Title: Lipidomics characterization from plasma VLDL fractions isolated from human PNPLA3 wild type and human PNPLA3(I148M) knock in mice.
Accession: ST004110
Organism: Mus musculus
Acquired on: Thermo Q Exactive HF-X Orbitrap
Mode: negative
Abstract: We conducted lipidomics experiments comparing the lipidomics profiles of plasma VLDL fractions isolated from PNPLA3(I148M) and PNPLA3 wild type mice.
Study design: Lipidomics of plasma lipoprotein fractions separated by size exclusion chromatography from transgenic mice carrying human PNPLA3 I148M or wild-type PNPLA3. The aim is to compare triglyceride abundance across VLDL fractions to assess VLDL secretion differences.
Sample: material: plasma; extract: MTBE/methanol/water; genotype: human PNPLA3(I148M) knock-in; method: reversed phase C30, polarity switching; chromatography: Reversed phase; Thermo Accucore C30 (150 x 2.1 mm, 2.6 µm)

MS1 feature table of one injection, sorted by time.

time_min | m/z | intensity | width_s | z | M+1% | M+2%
24.79 | 457.1673 | 7.7e4 | 5 | - | - | -
24.79 | 341.1582 | 6.5e4 | 10 | - | - | -
24.81 | 224.8934 | 1.6e5 | 21 | - | - | -
24.81 | 315.0819 | 1.1e5 | 59 | - | - | -
24.81 | 539.5051 | 8.5e4 | 9 | - | - | -
24.82 | 594.9637 | 1.3e5 | 69 | - | - | -
24.82 | 835.8122 | 1.1e5 | 9 | - | - | -
24.82 | 702.5879 | 1.1e5 | 31 | - | - | -
24.82 | 362.8759 | 9.6e4 | 6 | - | - | -
24.82 | 485.1618 | 9.5e4 | 8 | - | - | -
24.82 | 482.4663 | 8.7e4 | 34 | - | - | -
24.82 | 456.8979 | 6.9e4 | 6 | - | - | -
24.84 | 756.9445 | 1.3e5 | 5 | - | - | -
24.84 | 262.9894 | 1.2e5 | 23 | - | - | -
24.84 | 200.9191 | 9.9e4 | 11 | - | - | -
24.84 | 724.6892 | 9.3e4 | 10 | - | - | -
24.84 | 472.9362 | 9.1e4 | 17 | - | - | -
24.84 | 719.5868 | 7.7e4 | 9 | - | - | -
24.85 | 378.9185 | 1.1e5 | 17 | - | - | -
24.85 | 426.9513 | 1.1e5 | 7 | - | - | -
24.85 | 710.6500 | 8.8e4 | 19 | - | - | -
24.87 | 514.9213 | 9.9e4 | 10 | - | - | -
24.87 | 567.5366 | 9.2e4 | 5 | - | - | -
24.88 | 317.9654 | 1.1e5 | 10 | - | - | -
24.88 | 586.9037 | 9.8e4 | 10 | - | - | -
24.88 | 246.1211 | 9.8e4 | 18 | - | - | -
24.90 | 511.4737 | 1.1e5 | 43 | - | - | -
24.90 | 313.0465 | 1.0e5 | 11 | - | - | -
24.90 | 840.9448 | 8.8e4 | 22 | - | - | -
24.90 | 269.1401 | 8.8e4 | 9 | - | - | -
24.91 | 250.9643 | 8.0e4 | 17 | - | - | -
24.93 | 249.0230 | 9.7e4 | 9 | - | - | -
24.94 | 544.9669 | 9.5e4 | 10 | - | - | -
24.94 | 385.9392 | 9.3e4 | 11 | - | - | -
24.95 | 542.4863 | 1.5e5 | 17 | - | - | -
24.95 | 315.1425 | 9.1e4 | 14 | - | - | -
24.95 | 248.8262 | 8.3e4 | 6 | - | - | -
24.95 | 341.1081 | 8.0e4 | 8 | - | - | -
24.97 | 751.7176 | 1.4e5 | 24 | - | - | -
24.97 | 510.4976 | 9.1e4 | 13 | - | - | -
24.97 | 301.5266 | 8.7e4 | 21 | - | - | -
24.97 | 208.0494 | 7.1e4 | 9 | - | - | -
24.98 | 249.0100 | 1.5e5 | 10 | - | - | -
24.98 | 625.5768 | 1.3e5 | 24 | - | - | -
24.98 | 230.0414 | 1.1e5 | 31 | - | - | -
24.98 | 331.1128 | 1.1e5 | 15 | - | - | -
24.98 | 314.1092 | 9.8e4 | 13 | - | - | -
24.98 | 551.5415 | 9.7e4 | 18 | - | - | -
24.98 | 593.5890 | 7.3e4 | 6 | - | - | -
24.98 | 227.0929 | 7.0e4 | 7 | - | - | -
25.00 | 793.6295 | 1.2e5 | 24 | - | - | -
25.00 | 606.8486 | 9.9e4 | 24 | - | - | -
25.00 | 276.1036 | 9.7e4 | 7 | - | - | -
25.00 | 570.8902 | 9.4e4 | 11 | - | - | -
25.00 | 568.8911 | 9.3e4 | 10 | - | - | -
25.00 | 454.4354 | 9.0e4 | 22 | - | - | -
25.00 | 286.1160 | 8.7e4 | 8 | - | - | -
25.00 | 212.9107 | 7.2e4 | 10 | - | - | -
25.00 | 204.9401 | 6.3e4 | 4 | - | - | -
25.01 | 399.9600 | 1.1e5 | 38 | - | - | -
25.01 | 384.0834 | 8.8e4 | 23 | - | - | -
25.01 | 440.4186 | 8.8e4 | 10 | - | - | -
25.01 | 521.9149 | 7.4e4 | 8 | - | - | -
25.01 | 426.4046 | 6.8e4 | 8 | - | - | -
25.03 | 442.8946 | 1.2e5 | 53 | - | - | -
25.03 | 737.5808 | 1.1e5 | 17 | - | - | -
25.03 | 472.9365 | 1.1e5 | 10 | - | - | -
25.03 | 227.1151 | 7.4e4 | 13 | - | - | -
25.04 | 736.5855 | 1.1e5 | 28 | - | - | -
25.04 | 344.0907 | 1.0e5 | 15 | - | - | -
25.04 | 236.1055 | 1.0e5 | 22 | - | - | -
25.04 | 257.1258 | 9.2e4 | 11 | - | - | -
25.04 | 891.8749 | 8.8e4 | 10 | - | - | -
25.06 | 570.5163 | 1.1e5 | 8 | - | - | -
25.06 | 486.4239 | 1.1e5 | 25 | - | - | -
25.06 | 341.1585 | 7.8e4 | 8 | - | - | -
25.07 | 248.7306 | 1.2e5 | 15 | - | - | -
25.07 | 584.8404 | 1.0e5 | 9 | - | - | -
25.09 | 798.6071 | 1.4e5 | 80 | - | - | -
25.09 | 249.1497 | 1.0e5 | 24 | - | - | -
25.09 | 458.8950 | 9.9e4 | 10 | - | - | -
25.09 | 262.9894 | 9.0e4 | 12 | - | - | -
25.09 | 250.9644 | 7.8e4 | 9 | - | - | -
25.09 | 586.8375 | 6.8e4 | 7 | - | - | -
25.10 | 713.6214 | 1.1e5 | 31 | - | - | -
25.10 | 719.5871 | 1.1e5 | 11 | - | - | -
25.10 | 317.0824 | 9.9e4 | 6 | - | - | -
25.10 | 835.8120 | 9.8e4 | 13 | - | - | -
25.10 | 653.6087 | 9.7e4 | 13 | - | - | -
25.10 | 514.9216 | 8.6e4 | 10 | - | - | -
25.10 | 551.5416 | 8.6e4 | 4 | - | - | -
25.11 | 250.1602 | 1.3e5 | 32 | - | - | -
25.11 | 248.8298 | 1.3e5 | 32 | - | - | -
25.11 | 247.7944 | 9.4e4 | 4 | - | - | -
25.11 | 219.0983 | 7.8e4 | 12 | - | - | -
25.11 | 524.5137 | 6.9e4 | 6 | - | - | -
25.11 | 429.3572 | 5.8e4 | 6 | - | - | -
25.13 | 484.9549 | 1.4e5 | 52 | - | - | -
25.13 | 225.8969 | 1.1e5 | 7 | - | - | -
25.13 | 304.1267 | 1.1e5 | 10 | - | - | -
25.13 | 269.1400 | 8.5e4 | 13 | - | - | -
25.13 | 244.1067 | 8.5e4 | 20 | - | - | -
25.14 | 221.1543 | 7.4e4 | 9 | - | - | -
25.14 | 264.0951 | 7.1e4 | 14 | - | - | -
25.16 | 314.1089 | 1.0e5 | 17 | - | - | -
25.17 | 224.8926 | 1.9e5 | 19 | - | - | -
25.17 | 327.0927 | 1.1e5 | 16 | - | - | -
25.17 | 313.0466 | 1.0e5 | 14 | - | - | -
25.17 | 863.8427 | 9.8e4 | 18 | - | - | -
25.17 | 542.4862 | 8.5e4 | 5 | - | - | -
25.17 | 466.9443 | 7.7e4 | 4 | - | - | -
25.19 | 276.1037 | 1.0e5 | 5 | - | - | -
25.19 | 529.4722 | 9.5e4 | 24 | - | - | -
25.20 | 241.0945 | 1.5e5 | 40 | - | - | -
25.20 | 597.5457 | 1.3e5 | 8 | - | - | -
25.20 | 248.7298 | 1.1e5 | 8 | - | - | -
25.20 | 357.1168 | 1.1e5 | 15 | - | - | -
25.20 | 586.8370 | 9.2e4 | 5 | - | - | -
25.20 | 724.6895 | 9.2e4 | 11 | - | - | -
25.20 | 267.0104 | 9.0e4 | 14 | - | - | -
25.20 | 852.9648 | 8.9e4 | 8 | - | - | -
25.20 | 584.9069 | 8.4e4 | 7 | - | - | -
25.22 | 606.8495 | 1.0e5 | 13 | - | - | -
25.22 | 426.9512 | 1.0e5 | 17 | - | - | -
25.22 | 383.1187 | 8.9e4 | 7 | - | - | -
25.23 | 294.1793 | 9.8e4 | 18 | - | - | -
25.23 | 696.6584 | 8.1e4 | 5 | - | - | -
25.25 | 572.8875 | 1.2e5 | 20 | - | - | -
25.25 | 756.9451 | 1.1e5 | 8 | - | - | -
25.25 | 249.0233 | 9.8e4 | 11 | - | - | -
25.25 | 471.1463 | 8.2e4 | 10 | - | - | -
25.26 | 287.0695 | 1.2e5 | 42 | - | - | -
25.26 | 428.1015 | 1.2e5 | 97 | - | - | -
25.26 | 229.9374 | 9.4e4 | 16 | - | - | -
25.26 | 286.1157 | 7.0e4 | 11 | - | - | -
25.28 | 510.8818 | 9.0e4 | 4 | - | - | -
25.28 | 646.8566 | 5.8e4 | 5 | - | - | -
25.29 | 278.1109 | 1.7e5 | 62 | - | - | -
25.29 | 253.0889 | 1.1e5 | 26 | - | - | -
25.29 | 421.9426 | 6.9e4 | 11 | - | - | -
25.30 | 385.1469 | 1.1e5 | 13 | - | - | -
25.30 | 208.0725 | 9.0e4 | 23 | - | - | -
25.30 | 230.0413 | 8.6e4 | 11 | - | - | -
25.30 | 333.9382 | 6.9e4 | 5 | - | - | -
25.32 | 311.0976 | 1.4e5 | 8 | - | - | -
25.32 | 257.1253 | 1.0e5 | 16 | - | - | -
25.32 | 229.1307 | 9.4e4 | 9 | - | - | -
25.32 | 219.1095 | 9.3e4 | 8 | - | - | -
25.32 | 227.1151 | 7.0e4 | 7 | - | - | -
25.32 | 557.9180 | 5.9e4 | 6 | - | - | -
25.33 | 333.1532 | 1.8e5 | 8 | - | - | -
25.33 | 258.1211 | 1.7e5 | 9 | - | - | -
25.33 | 356.1196 | 1.6e5 | 6 | - | - | -
25.33 | 344.1191 | 1.4e5 | 8 | - | - | -
25.33 | 345.1532 | 1.3e5 | 7 | - | - | -
25.33 | 385.9391 | 1.1e5 | 4 | - | - | -
25.33 | 334.8979 | 9.5e4 | 5 | - | - | -
25.33 | 246.1210 | 8.7e4 | 8 | - | - | -
25.33 | 402.8852 | 8.6e4 | 6 | - | - | -
25.33 | 245.1254 | 7.6e4 | 4 | - | - | -
25.33 | 216.1122 | 7.0e4 | 8 | - | - | -
25.33 | 298.1160 | 5.5e4 | 7 | - | - | -
25.35 | 249.0027 | 1.8e5 | 14 | - | - | -
25.35 | 347.1690 | 1.6e5 | 6 | - | - | -
25.35 | 411.1616 | 1.5e5 | 7 | - | - | -
25.35 | 507.8766 | 1.5e5 | 13 | - | - | -
25.35 | 439.1563 | 1.5e5 | 7 | - | - | -
25.35 | 381.1515 | 1.4e5 | 12 | - | - | -
25.35 | 792.8605 | 1.3e5 | 4 | - | - | -
25.35 | 383.1686 | 1.3e5 | 6 | - | - | -
25.35 | 400.9098 | 1.2e5 | 6 | - | - | -
25.35 | 441.1719 | 1.2e5 | 6 | - | - | -
25.35 | 363.0040 | 1.1e5 | 5 | - | - | -
25.35 | 566.9034 | 1.1e5 | 4 | - | - | -
25.35 | 285.9674 | 1.1e5 | 11 | - | - | -
25.35 | 582.8812 | 1.0e5 | 5 | - | - | -
25.35 | 435.8943 | 9.6e4 | 12 | - | - | -
25.35 | 400.1952 | 9.6e4 | 5 | - | - | -
25.35 | 345.1032 | 9.0e4 | 6 | - | - | -
25.35 | 311.1479 | 8.7e4 | 7 | - | - | -
25.35 | 412.8524 | 8.5e4 | 8 | - | - | -
25.35 | 288.1317 | 7.2e4 | 6 | - | - | -
25.35 | 396.8919 | 6.5e4 | 5 | - | - | -
25.35 | 357.1899 | 5.7e4 | 5 | - | - | -
25.36 | 369.1531 | 1.9e5 | 5 | - | - | -
25.36 | 295.0160 | 1.6e5 | 10 | - | - | -
25.36 | 385.1845 | 1.6e5 | 5 | - | - | -
25.36 | 339.1789 | 1.5e5 | 4 | - | - | -
25.36 | 536.8846 | 1.5e5 | 4 | - | - | -
25.36 | 379.1506 | 1.5e5 | 8 | - | - | -
25.36 | 514.8935 | 1.4e5 | 5 | - | - | -
25.36 | 229.9158 | 1.4e5 | 14 | - | - | -
25.36 | 318.1419 | 1.3e5 | 5 | - | - | -
25.36 | 441.1360 | 1.3e5 | 11 | - | - | -
25.36 | 259.1050 | 1.3e5 | 8 | - | - | -
25.36 | 325.1635 | 1.2e5 | 5 | - | - | -
25.36 | 468.8973 | 1.2e5 | 6 | - | - | -
25.36 | 439.2065 | 1.1e5 | 7 | - | - | -
25.36 | 304.1265 | 1.1e5 | 11 | - | - | -
25.36 | 227.9004 | 1.0e5 | 4 | - | - | -
